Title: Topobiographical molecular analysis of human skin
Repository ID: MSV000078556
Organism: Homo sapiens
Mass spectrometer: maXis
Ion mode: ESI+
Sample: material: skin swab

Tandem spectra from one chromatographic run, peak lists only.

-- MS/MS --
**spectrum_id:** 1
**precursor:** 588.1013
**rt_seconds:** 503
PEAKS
peak 586.0995 1000
peak 586.4355 809
peak 580.7607 461
peak 580.4231 390
peak 581.0909 248
peak 584.7885 227
peak 173.1536 210
peak 581.4272 210
peak 582.4117 210
peak 243.1755 208
peak 115.1103 165
peak 233.1753 165
peak 585.4501 164
peak 298.7419 155
peak 579.1022 151
peak 117.0903 150
peak 579.4358 137
peak 175.1319 130

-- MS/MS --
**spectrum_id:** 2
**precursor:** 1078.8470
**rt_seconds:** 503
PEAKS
peak 115.1147 1000
peak 260.1562 1000
peak 173.1508 964
peak 203.0250 926
peak 146.9785 889
peak 1061.8022 852
peak 117.0866 778
peak 141.1090 778
peak 207.0103 741
peak 523.4480 741
peak 868.3739 741
peak 143.1069 704
peak 872.5914 704
peak 873.1142 704
peak 901.6478 704
peak 930.6643 704
peak 946.6024 593
peak 1062.7958 519

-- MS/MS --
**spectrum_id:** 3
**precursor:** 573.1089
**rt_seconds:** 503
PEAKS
peak 233.1729 1000
peak 117.0900 735
peak 175.1317 531
peak 173.1530 478
peak 231.1937 433
peak 269.7186 363
peak 241.2022 302
peak 291.2180 302
peak 298.7402 257
peak 349.2554 257
peak 292.2216 253
peak 407.3002 249
peak 405.3162 237
peak 289.2381 229
peak 299.2475 216
peak 261.2036 212
peak 232.2000 192
peak 307.2462 192

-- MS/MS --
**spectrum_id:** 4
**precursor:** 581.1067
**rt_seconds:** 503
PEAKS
peak 578.7706 1000
peak 579.1048 900
peak 173.1533 607
peak 269.7177 490
peak 579.4398 433
peak 117.0908 390
peak 175.1304 371
peak 233.1735 367
peak 298.7383 279
peak 301.2155 276
peak 115.1116 274
peak 231.1926 274
peak 243.1781 264
peak 241.1998 245
peak 291.2167 240
peak 330.2372 236
peak 214.1530 209
peak 272.1957 205

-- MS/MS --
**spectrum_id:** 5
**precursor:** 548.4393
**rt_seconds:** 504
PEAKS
peak 539.9133 1000
peak 540.4151 581
peak 173.1535 358
peak 542.3907 307
peak 269.7184 200
peak 231.1934 191
peak 298.7411 163
peak 542.8914 154
peak 540.9166 150
peak 115.1114 148
peak 233.1743 116
peak 243.1758 99
peak 117.0901 96
peak 270.2179 81
peak 272.1953 79
peak 174.1582 77
peak 541.4152 70
peak 327.7604 63

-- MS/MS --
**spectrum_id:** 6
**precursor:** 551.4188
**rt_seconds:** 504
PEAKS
peak 548.9298 1000
peak 539.9145 751
peak 548.4258 738
peak 549.4307 672
peak 540.4147 667
peak 173.1532 401
peak 542.3880 365
peak 231.1931 276
peak 115.1115 242
peak 542.8929 231
peak 540.9143 214
peak 301.2143 141
peak 117.0906 139
peak 214.1563 136
peak 298.7407 107
peak 541.4120 107
peak 347.2798 106
peak 289.2344 94

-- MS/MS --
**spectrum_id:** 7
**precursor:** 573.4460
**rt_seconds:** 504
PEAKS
peak 173.1532 1000
peak 175.1319 557
peak 233.1728 437
peak 291.2153 371
peak 231.1936 349
peak 214.1525 326
peak 117.0913 316
peak 269.7190 267
peak 301.2197 231
peak 241.1950 228
peak 407.2972 225
peak 115.1108 215
peak 261.2029 212
peak 349.2618 205
peak 327.7607 166
peak 289.2325 153
peak 174.1376 150
peak 571.4215 150

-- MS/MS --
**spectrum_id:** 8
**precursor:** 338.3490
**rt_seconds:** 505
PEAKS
peak 191.0732 1000
peak 296.2836 875
peak 198.1845 834
peak 303.3078 834
peak 322.3128 792
peak 321.3125 625

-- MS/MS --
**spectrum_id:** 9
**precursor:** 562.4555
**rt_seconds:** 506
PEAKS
peak 553.9262 1000
peak 559.8857 690
peak 560.3695 675
peak 173.1541 651
peak 559.3834 580
peak 550.8806 556
peak 554.4244 548
peak 117.0900 373
peak 327.7574 349
peak 558.8887 318
peak 550.3740 310
peak 233.1680 302
peak 551.3853 302
peak 115.1123 294
peak 554.9239 286
peak 559.0771 278
peak 559.7543 262
peak 560.9053 262

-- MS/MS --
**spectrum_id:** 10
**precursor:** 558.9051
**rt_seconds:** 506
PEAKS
peak 550.3775 1000
peak 550.8813 950
peak 173.1523 630
peak 553.9338 471
peak 551.3778 399
peak 251.1583 341
peak 554.4200 326
peak 117.0923 290
peak 207.0131 275
peak 555.3852 275
peak 305.0875 268
peak 247.0510 232
peak 540.4106 232
peak 115.1098 217
peak 249.0616 217
peak 233.1739 210
peak 289.2472 203
peak 116.1160 196

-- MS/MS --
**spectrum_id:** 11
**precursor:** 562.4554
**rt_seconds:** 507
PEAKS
peak 559.3918 1000
peak 560.3590 632
peak 558.8920 616
peak 559.8903 611
peak 173.1527 606
peak 553.9269 601
peak 554.4296 590
peak 554.9263 451
peak 560.8743 295
peak 231.1940 285
peak 405.3298 274
peak 550.3792 269
peak 550.8788 259
peak 291.2177 223
peak 117.0906 212
peak 115.1113 207
peak 174.1558 207
peak 463.3651 186

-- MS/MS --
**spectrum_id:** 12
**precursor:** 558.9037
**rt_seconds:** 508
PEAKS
peak 550.3764 1000
peak 550.8768 939
peak 173.1519 567
peak 553.9229 506
peak 551.3805 450
peak 231.1941 328
peak 554.4286 328
peak 115.1111 311
peak 233.1715 239
peak 251.1584 239
peak 175.1308 233
peak 309.2036 233
peak 551.8791 233
peak 555.8842 233
peak 539.9097 228
peak 247.0509 211
peak 280.1856 206
peak 501.3075 183

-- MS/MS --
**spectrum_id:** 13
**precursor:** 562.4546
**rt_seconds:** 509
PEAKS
peak 559.3899 1000
peak 559.8897 777
peak 553.9296 725
peak 173.1533 563
peak 558.8920 519
peak 115.1103 467
peak 554.4323 467
peak 551.3787 458
peak 550.8823 345
peak 289.2397 336
peak 560.3651 327
peak 560.8555 310
peak 550.3820 271
peak 309.7127 218
peak 542.3922 210
peak 539.9100 196
peak 540.4062 179
peak 214.1506 161

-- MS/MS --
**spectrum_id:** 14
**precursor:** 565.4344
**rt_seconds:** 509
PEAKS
peak 562.9451 1000
peak 562.4414 854
peak 233.1731 557
peak 117.0882 554
peak 175.1329 547
peak 563.4468 540
peak 553.9266 397
peak 231.1960 362
peak 173.1527 335
peak 291.2156 331
peak 561.8639 317
peak 562.3727 310
peak 554.4235 300
peak 115.1116 293
peak 203.1655 293
peak 562.8754 279
peak 554.9394 216
peak 407.2971 212

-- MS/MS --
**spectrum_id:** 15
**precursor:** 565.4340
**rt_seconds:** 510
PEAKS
peak 562.9408 1000
peak 562.4417 952
peak 117.0904 878
peak 175.1326 583
peak 562.3644 487
peak 233.1765 482
peak 563.4484 474
peak 173.1536 452
peak 291.2155 364
peak 115.1107 325
peak 231.1952 285
peak 539.9194 276
peak 540.4184 250
peak 554.4281 246
peak 561.8681 246
peak 174.1416 219
peak 553.9244 215
peak 145.1214 202

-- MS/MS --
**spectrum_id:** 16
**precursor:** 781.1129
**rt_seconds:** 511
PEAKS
peak 173.1525 1000
peak 778.5766 797
peak 233.1726 769
peak 779.2535 657
peak 772.0740 566
peak 778.9139 524
peak 772.5819 510
peak 175.1317 482
peak 115.1118 475
peak 117.0905 475
peak 779.5898 377
peak 231.1936 371
peak 775.5479 336
peak 184.0724 315
peak 737.5043 315
peak 309.2207 273
peak 776.5056 273
peak 255.2325 266

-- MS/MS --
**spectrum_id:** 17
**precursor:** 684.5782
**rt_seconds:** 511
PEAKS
peak 667.5364 1000
peak 682.6642 520
peak 173.1525 320
peak 668.5421 248
peak 394.8064 240
peak 233.1707 224
peak 664.6533 224
peak 214.1534 208
peak 215.1554 208
peak 337.2774 208
peak 672.9725 208
peak 202.1053 200
peak 284.1790 200
peak 108.0826 192
peak 293.2253 192
peak 599.4005 192
peak 666.7411 192
peak 188.1058 184

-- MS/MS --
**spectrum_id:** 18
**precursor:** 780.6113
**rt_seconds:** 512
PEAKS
peak 173.1534 1000
peak 117.0902 307
peak 175.1313 294
peak 232.1960 282
peak 115.1115 266
peak 231.1950 241
peak 233.1739 223
peak 184.0699 189
peak 778.9224 164
peak 407.2981 124
peak 778.5825 121
peak 779.1017 118
peak 174.1581 111
peak 773.0812 108
peak 774.5504 108
peak 778.6545 102
peak 234.1766 96
peak 429.2794 96

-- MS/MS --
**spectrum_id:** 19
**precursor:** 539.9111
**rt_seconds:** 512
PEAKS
peak 539.9119 1000
peak 173.1538 812
peak 115.1111 525
peak 269.7197 477
peak 231.1951 367
peak 233.1732 337
peak 175.1321 239
peak 298.7402 222
peak 243.1775 208
peak 214.1545 199
peak 241.1974 185
peak 289.2377 182
peak 270.2198 157
peak 117.0912 152
peak 347.2795 146
peak 291.2165 144
peak 301.2195 135
peak 405.3173 126

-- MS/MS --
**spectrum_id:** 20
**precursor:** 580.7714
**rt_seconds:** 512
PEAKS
peak 578.7725 1000
peak 173.1532 915
peak 579.1081 643
peak 233.1737 634
peak 117.0898 537
peak 298.7398 486
peak 269.7187 484
peak 115.1115 350
peak 272.1946 314
peak 214.1526 304
peak 175.1335 270
peak 327.7587 260
peak 289.2349 254
peak 347.2802 254
peak 385.7986 253
peak 301.2173 251
peak 356.7822 239
peak 243.1741 214

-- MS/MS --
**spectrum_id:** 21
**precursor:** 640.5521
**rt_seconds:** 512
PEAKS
peak 173.1533 1000
peak 623.5079 973
peak 624.5133 752
peak 233.1742 519
peak 214.1547 486
peak 243.1739 486
peak 327.7543 447
peak 269.7184 437
peak 272.1968 426
peak 298.7377 426
peak 177.1087 409
peak 175.1330 337
peak 133.0844 326
peak 347.2734 293
peak 299.2376 287
peak 115.1130 282
peak 241.1964 276
peak 301.2130 271

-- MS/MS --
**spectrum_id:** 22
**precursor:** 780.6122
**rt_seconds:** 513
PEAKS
peak 173.1523 1000
peak 115.1110 700
peak 117.0901 661
peak 233.1744 613
peak 231.1940 578
peak 175.1319 370
peak 772.0870 330
peak 772.5844 278
peak 174.1527 222
peak 371.2426 213
peak 116.1133 191
peak 778.9131 191
peak 157.1234 183
peak 234.1833 170
peak 291.2099 170
peak 292.2220 170
peak 255.2278 165
peak 115.0758 161

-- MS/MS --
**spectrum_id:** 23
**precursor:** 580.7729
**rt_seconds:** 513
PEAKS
peak 578.7723 1000
peak 579.1072 980
peak 233.1747 818
peak 173.1535 691
peak 298.7383 586
peak 269.7181 540
peak 117.0907 535
peak 231.1938 490
peak 115.1115 367
peak 577.9467 308
peak 214.1541 298
peak 272.1951 294
peak 299.2407 292
peak 289.2384 276
peak 327.7603 267
peak 347.2765 255
peak 385.7976 248
peak 577.4517 228

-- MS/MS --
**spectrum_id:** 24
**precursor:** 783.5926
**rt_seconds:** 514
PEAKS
peak 781.0953 1000
peak 780.5935 968
peak 781.5988 619
peak 173.1526 219
peak 115.1116 153
peak 117.0896 98
peak 175.1313 70
peak 231.1969 50
peak 184.0721 47
peak 289.2348 43
peak 174.1557 42
peak 772.0759 41

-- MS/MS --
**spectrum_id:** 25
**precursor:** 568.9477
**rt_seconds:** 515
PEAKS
peak 233.1738 1000
peak 175.1333 751
peak 117.0902 577
peak 173.1530 487
peak 291.2174 392
peak 115.1126 385
peak 231.1954 348
peak 174.1431 295
peak 407.2991 291
peak 204.1545 209
peak 269.7191 207
peak 243.1762 165
peak 145.1225 161
peak 232.1858 159
peak 308.2392 148
peak 261.2049 143
peak 327.7607 141
peak 115.0728 134

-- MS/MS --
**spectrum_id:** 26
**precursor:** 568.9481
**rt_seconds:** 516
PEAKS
peak 173.1533 1000
peak 233.1739 615
peak 117.0906 463
peak 175.1335 386
peak 231.1954 360
peak 115.1116 312
peak 298.7390 292
peak 269.7188 289
peak 243.1751 279
peak 327.7610 188
peak 349.2547 188
peak 291.2157 173
peak 203.1637 154
peak 407.2992 143
peak 232.1889 139
peak 234.1779 139
peak 214.1561 135
peak 299.2407 134

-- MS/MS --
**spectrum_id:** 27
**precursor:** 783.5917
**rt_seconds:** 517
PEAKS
peak 781.0952 1000
peak 780.5941 666
peak 781.5988 662
peak 173.1520 139
peak 115.1112 78
peak 233.1750 65
peak 772.0814 63
peak 117.0903 47
peak 231.1955 46

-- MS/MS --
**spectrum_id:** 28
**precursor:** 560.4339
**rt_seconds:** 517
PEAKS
peak 173.1526 1000
peak 115.1105 449
peak 117.0910 437
peak 233.1743 425
peak 175.1321 358
peak 231.1967 325
peak 349.2574 292
peak 291.2177 238
peak 523.4645 184
peak 557.4384 181
peak 174.1561 169
peak 465.3336 166
peak 289.2340 148
peak 408.3022 114
peak 173.1124 108
peak 115.0768 102
peak 234.1783 96
peak 203.1684 87

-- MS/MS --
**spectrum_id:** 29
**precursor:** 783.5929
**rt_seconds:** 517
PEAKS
peak 781.0965 1000
peak 780.5947 854
peak 781.5963 499
peak 173.1527 160
peak 115.1105 108
peak 117.0899 75
peak 233.1740 72
peak 231.1971 52

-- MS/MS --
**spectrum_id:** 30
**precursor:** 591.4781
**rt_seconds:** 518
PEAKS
peak 589.4031 1000
peak 588.4205 871
peak 588.0851 689
peak 173.1521 644
peak 589.7394 633
peak 588.7530 350
peak 587.7482 322
peak 587.9089 297
peak 582.9460 288
peak 582.4064 263
peak 588.9125 257
peak 589.0934 232
peak 583.4531 226
peak 272.1961 218
peak 583.0873 198
peak 580.4095 192
peak 231.1967 141
peak 115.1121 136
